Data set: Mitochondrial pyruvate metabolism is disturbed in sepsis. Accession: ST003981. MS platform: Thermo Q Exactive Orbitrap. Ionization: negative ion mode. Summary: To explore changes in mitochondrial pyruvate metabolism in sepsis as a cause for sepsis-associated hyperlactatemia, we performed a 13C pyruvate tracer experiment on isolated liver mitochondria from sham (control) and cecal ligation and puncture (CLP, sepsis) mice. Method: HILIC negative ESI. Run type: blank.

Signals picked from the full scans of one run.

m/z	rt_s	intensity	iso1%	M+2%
149.045	1772	3.2e5	-	-
485.278	1773	9.0e6	23	4
213.186	1773	2.7e6	-	-
449.301	1773	2.0e6	27	-
341.126	1773	1.8e6	-	-
257.212	1773	5.1e5	-	-
212.080	1773	3.5e5	-	-
420.322	1773	3.5e5	-	-
380.327	1773	4.8e5	-	-
320.305	1774	1.1e6	23	-
296.205	1774	4.8e5	-	-
377.316	1774	3.8e5	-	-
366.263	1775	7.7e5	-	-
487.274	1775	4.8e5	-	-
529.305	1776	4.1e6	28	-
295.201	1776	2.6e6	-	-
359.253	1776	7.4e5	-	-
467.312	1776	3.5e5	-	-
393.292	1777	5.4e5	-	-
213.074	1777	4.1e5	-	-
98.061	1777	3.2e5	-	-
479.385	1778	8.1e5	-	-
168.176	1778	6.6e5	-	-
573.332	1779	2.3e6	31	-
324.253	1779	1.0e6	-	-
421.306	1779	1.0e6	28	-
353.251	1779	3.9e5	-	-
415.259	1779	3.6e5	-	-
430.328	1779	1.1e6	-	-
455.312	1779	4.0e5	-	-
489.333	1779	4.0e5	-	-
471.380	1779	3.8e5	-	-
272.222	1780	2.5e6	16	-
340.247	1780	1.6e6	23	-
466.365	1780	3.8e5	-	-
617.358	1781	1.2e6	37	-
234.149	1781	3.4e5	-	-
205.159	1782	5.4e6	-	-
362.253	1782	2.3e6	20	-
180.103	1782	3.3e5	-	-
165.041	1782	2.7e6	-	-
439.317	1782	9.6e5	-	-
661.383	1782	7.9e5	-	-
269.186	1782	6.1e5	-	-
262.180	1783	8.3e5	-	-
415.353	1783	4.4e5	-	-
285.254	1783	3.4e5	-	-
379.295	1783	8.7e5	-	-
206.163	1783	8.0e5	-	-
102.056	1783	3.4e5	-	-
393.293	1784	6.6e5	-	-
490.365	1784	3.7e5	-	-
212.080	1784	3.6e5	-	-
443.312	1784	3.2e5	-	-
405.310	1785	4.4e5	-	-
705.409	1786	4.3e5	-	-
305.211	1786	4.2e5	-	-
428.312	1786	3.3e5	-	-
435.358	1786	9.9e5	26	-
360.227	1786	7.0e5	-	-
421.379	1786	6.5e5	-	-
192.139	1786	5.9e5	-	-
413.301	1787	1.2e7	24	3
389.256	1787	2.1e6	20	-
269.211	1787	1.2e6	-	-
414.285	1787	8.6e5	-	-
454.336	1787	5.1e5	-	-
356.234	1787	3.8e5	-	-
139.076	1788	2.1e6	-	-
404.280	1788	3.6e5	-	-
444.343	1789	3.6e5	-	-
418.306	1790	4.2e5	-	-
453.332	1790	1.8e6	-	-
482.359	1790	4.5e5	-	-
213.074	1790	4.3e5	-	-
422.337	1790	4.2e5	-	-
454.372	1790	3.4e5	-	-
426.321	1790	3.2e5	-	-
393.293	1791	5.8e5	-	-
213.197	1791	4.1e5	-	-
320.198	1791	8.1e5	-	-
181.051	1791	3.3e5	-	-
437.107	1792	1.5e6	-	-
330.227	1792	1.2e6	-	-
399.285	1792	1.1e6	21	-
391.253	1792	6.1e5	-	-
347.268	1792	5.0e5	-	-
429.333	1792	4.2e5	-	-
462.151	1793	9.3e5	-	-
415.259	1793	5.0e5	-	-
628.283	1793	3.8e5	-	-
552.474	1793	3.3e5	-	-
293.186	1793	3.8e5	-	-
297.225	1794	5.0e5	-	-
186.973	1794	3.5e5	-	-
441.296	1794	9.1e5	-	-
434.310	1794	4.8e5	-	-
653.301	1794	3.6e5	-	-
559.423	1794	3.3e5	-	-
297.253	1795	6.2e5	-	-
437.338	1795	4.0e5	-	-
172.134	1795	3.3e5	-	-
401.130	1796	2.9e6	-	-
433.306	1796	1.8e6	-	-
227.212	1796	6.4e5	-	-
397.306	1797	1.9e6	24	-
485.359	1797	1.2e6	-	-
300.261	1797	3.7e5	-	-
102.056	1797	3.6e5	-	-
461.151	1797	5.4e6	-	-
463.148	1797	7.1e5	-	-
294.206	1797	3.6e5	-	-
467.349	1798	1.6e6	28	-
393.293	1798	6.6e5	-	-
402.285	1798	4.8e5	-	-
337.204	1798	1.1e7	16	-
296.222	1798	2.8e6	-	-
475.354	1798	3.9e5	-	-
579.494	1799	2.3e6	-	-
529.478	1799	1.9e6	-	-
361.248	1799	5.3e5	-	-
408.395	1799	5.2e5	-	-
435.322	1799	3.3e5	-	-
504.430	1800	8.1e5	-	-
486.362	1800	4.2e5	-	-
489.146	1800	4.0e5	-	-
402.129	1800	5.1e5	-	-
550.459	1801	8.8e5	36	-
407.327	1801	8.7e5	-	-
492.380	1801	3.4e5	-	-
225.186	1801	8.2e5	-	-
342.263	1802	1.4e6	-	-
393.293	1802	7.9e5	-	-
334.285	1802	3.8e5	-	-
500.370	1802	3.6e5	-	-
578.491	1803	6.8e6	-	-
271.227	1803	5.5e6	17	-
299.258	1803	1.8e6	-	-
483.343	1803	1.0e6	30	-
424.306	1803	6.0e5	-	-
210.059	1803	3.3e5	-	-
184.134	1803	3.2e5	-	-
380.279	1804	6.1e6	24	-
528.474	1804	5.8e6	-	-
439.104	1804	6.4e5	-	-
356.234	1804	5.5e5	-	-
580.497	1804	5.0e5	-	-
415.145	1804	4.1e5	-	-
530.481	1804	3.8e5	-	-
650.420	1804	3.6e5	-	-
326.268	1804	4.3e5	-	-
543.457	1805	1.3e6	20	-
531.317	1805	8.1e5	-	-
341.194	1805	4.5e5	-	-
449.338	1805	4.1e5	-	-
284.222	1805	1.0e7	17	-
505.301	1805	1.9e6	27	-
269.186	1805	5.8e5	-	-
470.396	1805	4.2e5	-	-
403.126	1805	3.8e5	-	-
616.498	1805	3.7e5	-	-
320.258	1805	3.6e5	-	-
376.269	1806	1.8e6	-	-
395.363	1806	9.0e5	-	-
301.059	1806	5.8e5	-	-
339.198	1806	9.4e6	-	-
213.074	1806	4.8e5	-	-
395.327	1806	3.3e5	-	-
542.454	1807	3.9e6	-	-
514.459	1807	3.4e5	-	-
214.081	1807	3.3e5	-	-
299.233	1808	3.4e6	17	-
369.274	1808	2.9e6	18	-
512.443	1808	5.9e5	-	-
381.230	1808	7.4e6	18	5
429.296	1808	1.2e6	22	-
340.201	1809	1.8e6	-	-
393.292	1809	7.9e5	-	-
653.301	1809	5.4e5	-	-
385.342	1809	4.0e5	-	-
405.251	1809	3.8e5	-	-
351.252	1809	1.7e6	22	-
368.279	1810	1.0e6	-	-
378.258	1811	7.5e5	-	-
377.264	1811	5.5e5	-	-
405.310	1811	5.2e5	-	-
457.283	1811	4.2e5	-	-
213.074	1811	4.1e5	-	-
405.286	1812	1.2e6	-	-
340.284	1812	4.2e5	-	-
407.309	1812	3.5e5	-	-
143.127	1812	3.3e5	-	-
338.268	1812	3.3e5	-	-
486.427	1812	3.3e5	-	-
386.290	1813	1.2e6	-	-
687.542	1813	8.4e5	-	-
493.328	1813	3.9e5	-	-
376.261	1813	2.2e6	-	-
518.409	1813	7.8e5	-	-
441.288	1813	3.5e5	-	-
